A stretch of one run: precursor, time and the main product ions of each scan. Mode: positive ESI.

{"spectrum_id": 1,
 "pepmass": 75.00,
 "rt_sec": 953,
 "productMz": [52.032,53.003,56.047,58.868,59.050,60.052,60.081,61.028,69.044,70.065,72.045,72.078],
 "h": [6,12,4,5,100,10,12,13,26,15,5,5]}

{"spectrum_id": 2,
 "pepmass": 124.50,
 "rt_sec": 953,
 "productMz": [58.064,59.049,59.072,65.037,72.080,73.064,77.037,91.054,103.052,106.064,107.069,109.009,114.090,118.086,119.090,121.031,121.080,122.093],
 "h": [56,23,18,19,16,14,8,15,6,5,12,7,10,100,8,13,5,13]}

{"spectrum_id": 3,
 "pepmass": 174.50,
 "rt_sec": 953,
 "productMz": [77.040,81.070,91.054,105.070,117.060,135.044,135.107,144.073,149.024,150.028,151.112,156.077,158.098,158.155,162.110,164.140,170.095,171.142],
 "h": [22,20,19,26,16,28,27,16,73,19,19,21,24,100,28,23,22,17]}

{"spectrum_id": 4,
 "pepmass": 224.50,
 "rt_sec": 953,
 "productMz": [93.069,95.084,117.070,119.086,145.100,149.024,151.112,159.066,165.054,177.127,203.141,205.157,206.160,214.087,214.254,217.102,219.176,220.183],
 "h": [20,22,18,20,21,100,32,22,34,18,19,90,17,19,26,32,20,27]}

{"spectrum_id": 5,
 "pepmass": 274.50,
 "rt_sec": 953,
 "productMz": [57.069,67.053,81.069,88.075,95.084,106.085,121.100,133.098,149.022,150.025,201.046,205.086,227.199,256.224,256.296,257.206,257.303,270.241],
 "h": [4,4,4,8,4,15,3,3,100,11,4,5,13,5,14,4,5,4]}

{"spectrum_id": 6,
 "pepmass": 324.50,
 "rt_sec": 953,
 "productMz": [81.068,133.098,249.181,261.217,277.215,279.231,280.235,295.227,297.243,302.304,303.308,307.244,310.235,311.173,312.321,313.219,314.338,317.109],
 "h": [8,10,8,13,19,100,23,24,29,46,8,17,26,10,14,22,12,15]}

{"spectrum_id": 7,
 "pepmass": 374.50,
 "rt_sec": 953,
 "productMz": [85.027,105.068,121.099,135.110,149.024,290.245,311.225,351.195,353.210,354.213,355.213,358.298,365.162,365.273,367.250,370.298,371.300,372.304],
 "h": [19,6,5,4,12,5,7,10,58,15,9,6,5,6,7,100,25,6]}

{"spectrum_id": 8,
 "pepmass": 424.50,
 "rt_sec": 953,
 "productMz": [119.086,120.089,135.081,157.124,281.140,387.183,401.236,405.257,407.221,407.299,408.304,409.166,411.265,415.214,416.216,417.208,419.238,421.244],
 "h": [100,14,31,8,11,7,8,9,7,28,11,20,8,83,36,16,7,10]}

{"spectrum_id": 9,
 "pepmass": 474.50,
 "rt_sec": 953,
 "productMz": [126.023,184.074,201.163,321.260,339.270,429.089,440.333,453.170,454.172,455.165,461.227,463.248,464.285,465.289,466.285,467.275,468.307,469.314],
 "h": [7,49,6,8,10,7,12,66,21,13,7,7,100,39,15,6,18,7]}

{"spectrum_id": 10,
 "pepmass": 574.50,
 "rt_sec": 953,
 "productMz": [339.272,464.283,465.289,466.285,482.296,483.118,483.299,499.324,500.308,501.313,517.333,518.334,528.178,542.195,543.197,556.285,560.207,561.208],
 "h": [6,100,41,13,23,8,8,7,14,6,14,5,4,13,5,5,10,4]}

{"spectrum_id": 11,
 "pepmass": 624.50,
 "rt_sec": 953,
 "productMz": [337.232,355.065,484.125,486.264,502.236,504.277,520.248,521.249,522.251,538.258,539.260,542.212,584.141,610.182,616.168,617.169,618.205,619.213],
 "h": [14,17,29,18,37,32,99,44,28,52,21,17,19,25,100,38,45,21]}

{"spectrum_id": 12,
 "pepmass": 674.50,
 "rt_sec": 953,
 "productMz": [301.157,429.087,465.303,466.306,542.228,558.201,559.204,560.196,576.216,659.268,659.361,660.282,661.265,661.359,662.190,663.340,667.176,667.318],
 "h": [18,13,21,12,37,100,29,40,46,27,15,20,17,18,19,18,13,16]}

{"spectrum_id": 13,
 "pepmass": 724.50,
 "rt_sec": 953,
 "productMz": [409.160,437.189,678.152,700.157,701.203,701.367,705.255,705.412,706.419,710.395,713.281,715.245,715.309,716.234,717.217,719.383,721.223,722.433],
 "h": [60,41,48,39,54,75,44,78,50,47,77,56,100,70,64,39,46,39]}

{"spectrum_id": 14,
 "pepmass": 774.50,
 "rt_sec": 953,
 "productMz": [184.072,437.187,453.167,558.200,678.154,694.127,751.412,752.081,752.411,754.078,754.472,756.547,761.220,765.434,766.375,768.051,770.051,772.520],
 "h": [35,61,54,47,43,83,50,72,40,75,54,37,35,64,40,77,63,100]}

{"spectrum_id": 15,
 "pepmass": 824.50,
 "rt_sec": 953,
 "productMz": [558.206,678.151,694.135,696.141,801.459,802.358,805.473,806.560,807.414,810.046,810.477,812.532,816.563,817.573,818.412,819.403,821.439,821.517],
 "h": [46,49,100,40,40,46,50,53,64,53,43,41,63,47,51,49,37,40]}

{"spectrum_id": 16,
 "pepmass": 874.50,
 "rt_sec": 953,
 "productMz": [453.174,577.522,578.524,579.527,678.160,694.125,854.561,855.470,856.131,856.542,858.574,859.570,860.416,860.589,861.437,865.548,867.469,872.463],
 "h": [60,66,63,57,55,48,46,59,46,69,100,56,65,89,58,50,46,64]}

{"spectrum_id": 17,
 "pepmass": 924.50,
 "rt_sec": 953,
 "productMz": [464.285,538.262,597.291,678.175,694.131,900.941,901.525,901.958,902.549,903.989,904.413,906.964,907.458,909.439,917.918,919.204,921.525,922.501],
 "h": [42,45,62,51,79,47,63,52,55,45,57,58,59,63,57,48,60,100]}

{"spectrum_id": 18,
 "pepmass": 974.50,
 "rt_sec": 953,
 "productMz": [464.277,465.291,482.292,694.119,695.109,702.343,843.981,952.459,953.614,959.698,959.901,961.319,961.418,961.552,965.537,967.269,968.547,969.356],
 "h": [100,30,31,38,28,30,28,44,33,26,29,34,26,27,50,26,33,32]}

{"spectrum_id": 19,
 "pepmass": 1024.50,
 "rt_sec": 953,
 "productMz": [416.213,556.281,598.157,616.171,702.336,997.394,1000.621,1001.600,1003.518,1005.679,1006.889,1015.215,1017.316,1018.205,1018.849,1019.512,1020.336,1021.608],
 "h": [73,54,59,70,61,58,58,100,60,58,62,57,71,82,57,86,56,80]}

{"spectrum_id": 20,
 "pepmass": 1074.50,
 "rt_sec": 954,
 "productMz": [416.220,464.283,500.300,520.252,538.268,694.122,702.348,999.611,1010.559,1036.409,1051.387,1051.695,1058.151,1059.577,1061.591,1063.479,1063.852,1072.257],
 "h": [62,100,52,72,51,60,50,90,60,57,57,62,66,60,52,60,72,50]}

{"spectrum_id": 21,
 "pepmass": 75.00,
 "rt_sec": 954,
 "productMz": [51.023,53.002,53.039,54.006,59.050,60.054,60.081,61.034,69.044,70.066,72.044,72.082],
 "h": [4,22,8,5,100,6,4,15,27,8,6,17]}

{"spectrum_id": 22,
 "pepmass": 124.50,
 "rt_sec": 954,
 "productMz": [58.065,59.049,59.072,65.039,70.065,72.082,73.064,77.039,84.961,91.055,106.064,109.078,110.080,114.092,118.087,119.090,121.031,122.096],
 "h": [45,20,27,14,6,11,10,8,6,12,6,7,9,7,100,8,23,19]}

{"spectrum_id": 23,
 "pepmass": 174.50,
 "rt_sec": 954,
 "productMz": [73.065,77.037,84.960,91.052,93.070,95.085,128.061,130.061,131.087,135.041,149.022,158.095,158.153,162.110,163.038,163.114,169.128,170.095],
 "h": [17,19,19,17,20,22,19,28,23,51,70,18,100,25,19,25,17,26]}

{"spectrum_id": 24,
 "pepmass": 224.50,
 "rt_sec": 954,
 "productMz": [69.069,73.063,91.053,93.070,95.085,119.085,149.023,151.111,159.066,165.053,175.145,177.052,205.158,207.172,214.252,217.106,219.168,220.182],
 "h": [22,23,24,25,23,22,82,33,33,22,21,21,100,27,31,23,32,26]}

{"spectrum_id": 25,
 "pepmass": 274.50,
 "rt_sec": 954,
 "productMz": [57.069,67.053,81.069,88.075,95.084,106.085,109.100,121.101,133.098,149.022,150.026,201.044,205.085,227.200,228.203,256.298,265.174,270.241],
 "h": [6,3,5,8,3,17,3,4,5,100,13,5,9,13,4,20,5,4]}

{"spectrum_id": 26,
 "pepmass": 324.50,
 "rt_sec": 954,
 "productMz": [81.071,95.087,261.218,277.218,279.233,280.238,291.196,293.216,295.230,297.242,302.307,303.313,307.247,310.237,312.326,313.226,313.329,314.340],
 "h": [9,8,9,11,100,25,9,9,14,20,48,10,8,19,19,16,8,15]}

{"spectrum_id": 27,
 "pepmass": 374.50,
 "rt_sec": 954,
 "productMz": [85.029,105.071,129.054,135.107,149.023,277.225,311.226,351.196,352.195,353.211,354.216,355.212,358.298,363.228,365.275,370.298,371.299,372.304],
 "h": [20,7,5,6,14,7,9,13,8,68,18,11,10,5,7,100,27,11]}

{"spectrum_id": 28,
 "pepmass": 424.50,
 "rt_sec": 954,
 "productMz": [119.086,120.089,135.080,157.122,215.167,281.140,387.181,387.260,407.299,408.304,409.167,409.248,414.298,415.213,416.211,417.216,418.204,421.246],
 "h": [100,12,30,9,9,14,8,8,30,12,21,11,10,99,34,19,8,12]}

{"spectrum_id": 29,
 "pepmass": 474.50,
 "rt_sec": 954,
 "productMz": [126.021,184.073,208.063,339.263,341.015,429.088,440.331,445.125,453.168,454.174,455.173,461.228,463.246,464.284,465.285,466.287,467.279,468.312],
 "h": [9,42,7,13,8,7,12,11,54,25,9,9,12,100,45,16,12,15]}

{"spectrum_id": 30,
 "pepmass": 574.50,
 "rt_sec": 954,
 "productMz": [339.271,464.284,465.290,466.286,482.296,483.125,483.301,499.321,500.308,501.312,517.333,518.337,542.192,543.200,556.284,558.207,560.204,561.209],
 "h": [5,100,39,11,24,9,7,8,16,5,14,4,13,4,6,5,10,4]}

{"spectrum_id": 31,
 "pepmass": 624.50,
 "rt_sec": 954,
 "productMz": [464.285,484.130,486.268,502.240,504.272,520.248,521.253,522.247,538.259,539.266,584.142,597.286,602.238,610.183,616.168,617.176,618.211,619.198],
 "h": [22,29,20,40,37,98,36,23,47,19,24,48,19,29,100,45,49,31]}

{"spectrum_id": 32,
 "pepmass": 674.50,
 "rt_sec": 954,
 "productMz": [465.305,520.247,542.237,543.238,558.209,559.211,560.211,562.225,576.217,577.228,656.174,659.277,660.275,660.436,661.392,662.182,663.338,664.342],
 "h": [18,13,27,15,100,21,30,14,41,14,16,20,13,17,16,13,14,13]}

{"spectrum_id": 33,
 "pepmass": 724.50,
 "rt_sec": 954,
 "productMz": [409.166,694.122,701.384,702.396,704.494,705.286,705.416,708.412,709.343,710.378,711.413,713.322,715.237,716.279,717.251,717.374,718.236,722.445],
 "h": [51,43,64,59,41,52,100,45,51,50,39,61,55,51,63,36,46,39]}

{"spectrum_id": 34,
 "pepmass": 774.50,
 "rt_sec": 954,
 "productMz": [437.193,453.168,467.377,491.372,678.146,694.120,697.126,750.389,752.084,753.285,754.091,757.371,758.216,759.224,766.476,768.064,769.073,772.545],
 "h": [61,57,60,59,60,100,65,74,90,56,69,84,100,88,71,82,58,67]}

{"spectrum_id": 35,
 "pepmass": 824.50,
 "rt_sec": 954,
 "productMz": [453.167,694.132,801.379,803.417,805.464,806.575,807.231,809.450,810.368,811.529,812.049,814.562,816.571,817.566,818.462,819.413,820.533,821.406],
 "h": [60,85,48,47,48,88,46,44,47,60,53,60,100,50,47,79,57,40]}

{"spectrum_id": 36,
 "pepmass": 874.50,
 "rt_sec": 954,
 "productMz": [453.167,556.287,694.117,850.513,852.036,852.805,854.498,855.017,855.449,856.554,856.607,857.329,860.604,860.692,861.521,868.371,870.383,871.525],
 "h": [55,53,56,46,53,55,86,66,57,79,49,73,100,55,56,98,71,49]}

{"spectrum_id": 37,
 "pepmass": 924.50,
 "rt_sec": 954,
 "productMz": [464.279,538.255,597.293,633.301,694.142,901.952,902.960,903.438,904.480,905.437,908.118,908.435,911.389,913.414,917.462,920.517,921.529,922.525],
 "h": [60,59,72,65,66,100,53,93,54,94,54,72,58,61,54,85,80,86]}

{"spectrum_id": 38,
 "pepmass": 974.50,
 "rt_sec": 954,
 "productMz": [416.207,464.280,482.292,520.253,678.149,694.124,951.492,952.482,954.429,955.343,957.480,958.570,959.928,962.912,964.425,964.558,964.805,971.990],
 "h": [40,100,32,34,32,34,44,45,32,30,45,40,37,30,35,43,37,45]}

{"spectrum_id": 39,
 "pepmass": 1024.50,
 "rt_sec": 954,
 "productMz": [416.216,694.137,1000.609,1001.390,1001.618,1001.988,1006.657,1008.472,1009.574,1010.385,1010.537,1013.615,1013.975,1015.482,1017.851,1019.543,1020.875,1022.523],
 "h": [92,66,100,69,71,64,79,63,84,66,67,65,83,90,86,88,92,69]}

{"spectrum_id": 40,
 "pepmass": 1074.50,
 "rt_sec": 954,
 "productMz": [416.219,464.288,597.292,678.145,694.139,999.587,1001.598,1050.801,1051.324,1051.555,1054.566,1055.089,1057.509,1059.580,1060.840,1066.274,1066.552,1069.530],
 "h": [52,100,54,74,62,81,70,69,58,98,61,78,58,90,63,54,73,68]}

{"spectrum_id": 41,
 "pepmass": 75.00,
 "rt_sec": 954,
 "productMz": [53.003,53.038,57.070,58.867,58.873,59.051,60.051,61.040,69.046,70.068,72.083],
 "h": [11,6,4,4,9,100,7,9,16,7,7]}

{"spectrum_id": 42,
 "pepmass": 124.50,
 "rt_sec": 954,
 "productMz": [57.070,58.066,59.050,59.073,65.038,70.064,72.082,73.066,91.056,93.061,105.071,107.071,108.083,114.091,118.087,119.091,121.031,122.097],
 "h": [6,36,30,19,15,7,15,14,7,8,8,9,6,12,100,10,10,9]}

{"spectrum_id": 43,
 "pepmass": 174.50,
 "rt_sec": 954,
 "productMz": [59.049,69.069,73.066,105.069,107.047,107.081,135.042,135.100,137.068,149.025,158.098,158.155,161.093,162.114,163.042,163.075,163.116,171.152],
 "h": [17,17,21,18,17,18,49,22,18,80,47,100,20,25,29,17,26,22]}

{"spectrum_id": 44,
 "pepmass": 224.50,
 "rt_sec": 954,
 "productMz": [93.070,95.084,133.100,149.020,151.113,159.063,165.054,177.052,181.158,203.074,205.157,206.162,207.158,214.251,217.106,219.174,220.184,222.111],
 "h": [21,23,32,100,23,48,35,22,18,19,92,19,21,25,25,28,49,31]}

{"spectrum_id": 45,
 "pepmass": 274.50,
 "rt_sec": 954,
 "productMz": [57.071,67.054,88.075,106.085,121.026,133.101,149.022,150.026,201.047,205.084,227.201,256.205,256.298,257.303],
 "h": [4,3,5,7,4,3,100,11,3,4,9,4,15,3]}

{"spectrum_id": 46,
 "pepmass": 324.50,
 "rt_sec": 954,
 "productMz": [133.102,261.224,277.220,279.233,280.238,281.229,295.229,297.243,301.145,302.307,303.312,307.249,310.235,311.237,312.330,313.215,314.345,317.117],
 "h": [11,14,13,100,40,10,18,41,10,89,19,13,29,12,13,14,18,11]}

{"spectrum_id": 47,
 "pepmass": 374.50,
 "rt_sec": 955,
 "productMz": [85.029,121.102,149.023,311.224,351.196,352.205,353.210,354.215,355.070,355.214,358.294,365.166,365.279,366.273,367.249,370.297,371.299,372.304],
 "h": [18,5,17,10,13,7,77,21,9,18,11,6,7,7,7,100,32,13]}

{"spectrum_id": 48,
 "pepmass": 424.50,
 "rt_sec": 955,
 "productMz": [119.085,135.080,157.122,281.141,387.182,405.267,406.265,407.297,408.291,409.156,409.224,409.306,414.304,415.212,416.213,417.204,419.233,421.246],
 "h": [100,26,9,14,11,13,9,37,16,13,9,10,10,87,31,16,10,11]}

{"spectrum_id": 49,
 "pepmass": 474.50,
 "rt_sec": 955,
 "productMz": [126.022,184.074,201.165,339.271,341.020,429.087,440.331,445.120,453.169,454.172,455.168,461.224,463.247,464.284,465.290,466.281,467.281,468.304],
 "h": [6,45,6,12,8,6,14,8,58,18,10,8,6,100,32,14,7,13]}

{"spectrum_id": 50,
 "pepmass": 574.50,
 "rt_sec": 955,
 "productMz": [339.270,464.283,465.289,466.287,482.295,483.121,483.299,499.323,500.308,501.309,517.333,518.337,528.179,542.194,543.198,556.285,560.206,561.209],
 "h": [5,100,34,13,25,7,7,6,15,5,14,5,4,12,5,5,9,4]}

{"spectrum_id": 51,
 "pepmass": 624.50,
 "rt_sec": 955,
 "productMz": [464.286,484.129,486.266,502.242,504.280,520.254,521.255,522.257,538.267,539.268,584.143,597.288,601.301,610.185,611.187,616.171,617.176,618.217],
 "h": [41,30,21,36,38,100,35,26,51,22,20,31,19,26,18,91,36,53]}

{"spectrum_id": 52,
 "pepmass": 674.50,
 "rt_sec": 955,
 "productMz": [301.157,329.150,337.238,429.091,465.303,542.229,558.209,559.208,560.210,576.218,577.216,578.213,618.219,656.175,659.268,661.260,661.375,670.398],
 "h": [17,15,14,14,22,54,100,30,36,35,16,14,29,17,16,14,20,17]}

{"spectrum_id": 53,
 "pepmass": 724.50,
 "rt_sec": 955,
 "productMz": [184.071,437.196,701.257,701.373,702.393,703.373,705.417,707.347,707.445,708.432,713.288,714.274,715.342,716.143,716.384,717.220,719.206,721.386],
 "h": [52,67,63,92,55,53,99,51,91,51,100,52,90,79,53,83,50,85]}

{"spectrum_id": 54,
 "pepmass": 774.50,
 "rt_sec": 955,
 "productMz": [437.194,694.129,750.433,752.085,752.490,754.089,757.351,758.221,759.231,760.234,761.380,763.428,764.364,768.068,768.492,769.051,770.057,772.538],
 "h": [58,100,48,98,49,71,64,93,58,55,55,61,80,73,57,49,61,91]}

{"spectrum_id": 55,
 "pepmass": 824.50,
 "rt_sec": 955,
 "productMz": [680.149,694.130,696.150,802.466,804.458,806.574,807.578,809.389,810.037,810.444,812.055,813.305,816.311,816.556,817.419,819.574,820.495,820.542],
 "h": [39,100,54,40,50,77,65,64,50,42,61,65,41,56,90,42,46,62]}

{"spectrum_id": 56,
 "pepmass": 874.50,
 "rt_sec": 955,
 "productMz": [453.166,464.275,678.159,850.559,852.050,853.388,853.606,855.030,855.505,856.543,858.309,858.571,859.452,859.629,860.565,861.470,864.542,865.474],
 "h": [49,42,48,58,42,42,45,60,41,60,56,64,44,52,100,48,44,87]}

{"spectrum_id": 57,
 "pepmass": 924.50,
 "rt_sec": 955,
 "productMz": [558.207,597.289,694.126,900.572,901.954,906.265,909.481,910.534,911.301,911.447,912.478,913.524,915.917,917.439,918.515,920.508,921.498,922.523],
 "h": [46,71,53,59,57,48,50,61,52,48,57,74,100,46,58,56,63,80]}

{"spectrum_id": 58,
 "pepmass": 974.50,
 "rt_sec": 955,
 "productMz": [464.288,558.200,678.164,694.136,951.451,953.348,956.561,957.919,959.920,961.898,962.254,965.515,966.543,967.352,967.533,971.491,972.084,972.417],
 "h": [87,63,51,49,60,43,57,48,52,71,66,100,64,41,84,39,39,52]}

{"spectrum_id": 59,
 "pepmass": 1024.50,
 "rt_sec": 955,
 "productMz": [416.218,576.199,598.158,694.133,1001.460,1001.624,1002.372,1002.570,1004.349,1005.571,1007.223,1008.430,1008.554,1010.568,1013.403,1017.886,1019.566,1020.563],
 "h": [80,63,100,55,50,61,52,91,52,63,59,54,54,93,79,54,59,57]}

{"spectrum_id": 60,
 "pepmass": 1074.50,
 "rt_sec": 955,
 "productMz": [416.212,999.602,1052.229,1053.758,1055.502,1055.894,1057.546,1058.573,1059.456,1062.068,1062.884,1063.559,1064.862,1068.567,1068.924,1069.162,1069.345,1070.262],
 "h": [52,87,60,100,61,65,52,85,68,54,91,52,52,50,66,59,50,61]}

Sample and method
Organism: Homo sapiens
MS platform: TripleTOF 5600+
Run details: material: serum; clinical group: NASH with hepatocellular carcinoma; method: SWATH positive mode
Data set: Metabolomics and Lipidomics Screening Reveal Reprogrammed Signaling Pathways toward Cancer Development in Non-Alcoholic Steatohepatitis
